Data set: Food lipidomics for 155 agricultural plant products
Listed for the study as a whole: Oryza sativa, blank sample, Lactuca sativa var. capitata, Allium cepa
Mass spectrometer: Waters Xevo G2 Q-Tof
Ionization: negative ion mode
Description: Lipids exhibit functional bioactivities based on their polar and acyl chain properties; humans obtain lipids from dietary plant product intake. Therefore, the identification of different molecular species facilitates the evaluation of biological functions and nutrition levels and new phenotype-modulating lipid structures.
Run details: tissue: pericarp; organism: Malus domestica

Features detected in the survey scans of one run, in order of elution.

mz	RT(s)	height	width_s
132.866	825	4.7e2	4
195.814	825	3.4e2	1
119.026	825	1.2e2	2
148.052	825	4.8e2	1
100.935	825	1.1e2	3
221.836	825	3.0e2	2
168.888	825	1.1e2	1
174.954	826	1.8e2	2
199.807	826	1.5e2	2
109.039	826	5.1e2	3
142.881	826	3.6e2	2
210.950	826	2.8e2	4
187.864	826	3.1e2	6
221.844	826	2.6e2	1
142.886	826	2.6e2	2
278.740	826	1.3e2	2
276.743	827	3.1e2	3
324.715	827	1.9e2	4
106.042	827	1.4e2	4
182.837	827	2.3e2	2
320.715	828	2.8e2	2
134.863	828	5.5e2	3
106.039	828	2.0e2	4
121.037	828	1.7e2	3
115.002	828	1.7e2	2
189.864	828	2.2e2	2
257.823	829	3.0e2	2
210.946	829	2.0e2	2
100.934	829	1.2e2	5
141.870	829	2.0e2	2
136.053	829	1.9e2	2
162.843	829	1.8e2	1
197.807	830	2.8e2	4
195.809	830	2.4e2	3
137.009	830	1.6e2	2
174.954	831	2.5e2	3
219.845	831	5.1e2	5
144.878	831	2.8e2	2
206.973	831	2.0e2	2
144.884	831	2.2e2	3
180.926	832	3.0e2	5
255.821	832	1.8e2	2
146.966	832	1.4e2	2
168.894	832	1.4e2	3
219.849	832	3.2e2	2
178.978	832	2.8e2	1
102.947	832	1.3e2	3
320.716	833	2.6e2	2
189.858	833	2.6e2	4
137.013	833	1.4e2	2
252.996	833	1.2e2	5
144.880	833	5.4e2	1
133.015	833	4.2e2	1
137.009	834	2.4e2	1
210.953	834	3.7e2	4
206.976	834	3.1e2	2
132.866	834	4.3e2	2
134.864	835	4.1e2	3
136.863	835	2.6e2	3
164.836	835	1.2e2	3
303.938	835	1.2e2	3
182.923	835	2.4e2	5
160.844	835	2.0e2	1
195.812	836	4.6e2	3
187.862	836	2.9e2	4
178.982	836	2.1e2	1
162.837	836	3.8e2	2
106.041	836	2.4e2	2
144.021	837	1.1e2	3
141.870	837	9.8e1	3
320.714	837	4.0e2	1
134.867	837	3.7e2	3
180.922	837	1.9e2	3
107.021	837	1.6e2	2
303.946	837	1.0e2	2
160.843	838	3.0e2	2
136.862	838	1.8e2	3
166.906	838	1.1e2	2
276.733	838	4.0e2	2
221.843	838	4.4e2	5
197.816	838	2.7e2	3
144.888	838	1.2e2	1
158.035	838	1.8e2	1
257.819	838	1.6e2	3
130.039	838	1.5e2	3
100.934	839	1.9e2	3
132.874	839	1.8e2	2
206.970	839	1.6e2	2
210.952	839	3.6e2	6
320.720	839	2.8e2	2
107.025	839	1.1e2	1
109.041	840	4.4e2	9
197.811	840	3.0e2	5
136.859	840	1.8e2	2
142.879	840	2.1e2	2
115.005	840	2.7e2	2
324.711	840	2.0e2	2
278.737	840	1.8e2	2
178.981	840	1.7e2	2
322.711	840	4.2e2	2
189.864	840	1.7e2	2
144.880	841	3.4e2	2
178.973	841	2.4e2	2
111.007	841	2.2e2	2
132.868	842	3.6e2	3
318.723	842	1.2e2	2
123.054	842	1.1e2	2
182.959	842	2.1e2	2
219.844	842	5.9e2	4
276.745	842	2.7e2	2
162.983	842	2.0e2	2
221.841	843	3.4e2	2
134.866	843	3.3e2	9
195.808	843	2.3e2	3
137.010	843	1.6e2	2
256.962	843	1.2e2	3
160.844	843	4.9e2	2
162.839	843	2.6e2	2
322.713	843	2.0e2	1
324.716	843	2.6e2	2
168.889	843	2.0e2	3
136.054	843	1.7e2	5
232.767	844	1.2e2	2
199.806	844	2.1e2	2
182.922	844	1.9e2	4
221.844	844	4.5e2	2
115.005	844	1.3e2	2
197.807	845	2.6e2	1
187.939	845	2.1e2	2
324.707	845	1.3e2	2
339.919	845	1.2e2	3
320.712	846	2.2e2	2
189.860	846	1.6e2	2
195.811	846	3.4e2	3
168.887	846	3.3e2	3
187.863	846	4.6e2	2
180.924	846	2.7e2	3
221.844	847	3.2e2	4
107.026	847	1.4e2	4
274.739	847	1.1e2	2
133.013	847	3.3e2	3
322.720	848	3.2e2	3
174.957	848	1.4e2	3
210.949	848	3.9e2	2
107.023	848	1.2e2	2
143.860	849	1.1e2	2
189.860	850	1.9e2	4
144.883	850	3.6e2	2
109.043	850	2.6e2	3
136.049	850	1.3e2	3
178.977	850	1.3e2	2
160.842	850	2.0e2	3
214.881	850	1.8e2	3
206.976	850	2.5e2	3
134.987	850	1.4e2	2
130.039	850	1.3e2	1
257.819	851	3.9e2	3
199.803	851	3.7e2	2
133.011	851	2.6e2	1
115.003	851	2.5e2	1
187.859	851	1.8e2	2
189.857	851	2.3e2	3
134.035	851	1.8e2	2
168.890	851	1.8e2	2
123.053	851	1.3e2	3
278.739	852	1.5e2	3
122.896	852	1.1e2	3
195.813	852	2.7e2	3
160.839	852	1.7e2	4
141.869	852	1.5e2	2
136.863	852	1.4e2	3
134.866	853	4.0e2	2
322.714	853	3.5e2	5
162.842	853	3.5e2	2
341.051	853	2.0e2	2
320.715	853	4.6e2	1
221.933	853	1.8e2	3
137.012	853	1.4e2	2
257.822	853	2.4e2	3
221.846	854	4.6e2	2
106.038	854	1.2e2	4
119.022	854	1.0e2	3
214.877	855	1.6e2	3
195.811	855	3.6e2	2
255.820	855	2.0e2	3
187.866	855	3.0e2	4
324.709	856	2.1e2	2
107.027	856	2.0e2	1
303.943	856	3.2e2	1
322.720	856	3.3e2	4
197.813	857	3.8e2	5
257.819	857	2.8e2	2
118.005	857	2.1e2	2
261.894	857	1.6e2	2
322.716	858	3.7e2	3
210.950	858	2.6e2	1
221.846	858	4.1e2	3
133.018	858	2.6e2	1
137.035	858	1.4e2	2
305.946	858	1.3e2	2
180.843	859	4.3e2	4
130.044	859	1.7e2	2
134.038	859	1.4e2	4
134.866	859	3.9e2	8
100.933	859	2.1e2	3
182.917	860	5.6e2	2
255.820	860	3.0e2	2
178.981	860	1.8e2	4
261.889	860	1.6e2	3
125.871	860	1.3e2	2
219.843	860	5.5e2	2
142.883	860	2.8e2	3
133.014	860	5.4e2	2
168.887	860	2.5e2	4
144.879	861	2.5e2	4
187.862	861	4.4e2	1
320.715	861	3.5e2	2
137.006	861	1.7e2	2
141.869	861	1.5e2	3
102.948	862	1.4e2	2
107.021	862	1.3e2	2
132.869	862	2.4e2	4
160.842	863	1.4e2	4
206.971	863	3.0e2	2
107.025	863	2.6e2	2
123.051	863	1.0e2	2
320.718	863	4.0e2	3
142.887	863	2.0e2	2
134.036	863	1.6e2	7
100.934	864	1.9e2	2
144.884	864	1.8e2	3
162.842	864	2.6e2	4
141.867	864	2.1e2	2
122.036	864	2.0e2	2
324.708	864	1.6e2	2
255.826	865	1.6e2	2
132.866	865	2.0e2	2
199.806	865	1.4e2	2
195.811	866	2.3e2	1
142.883	866	2.8e2	2
206.976	866	2.5e2	3
189.856	866	2.3e2	2
169.879	866	2.2e2	2
162.838	866	2.3e2	2
229.870	866	1.2e2	3
318.718	867	1.3e2	2
197.811	867	3.0e2	3
122.892	867	1.1e2	2
106.039	868	4.6e2	2
132.870	868	2.3e2	3
199.804	868	1.9e2	2
144.881	868	2.3e2	1
133.011	868	2.5e2	1
109.047	869	4.1e2	2
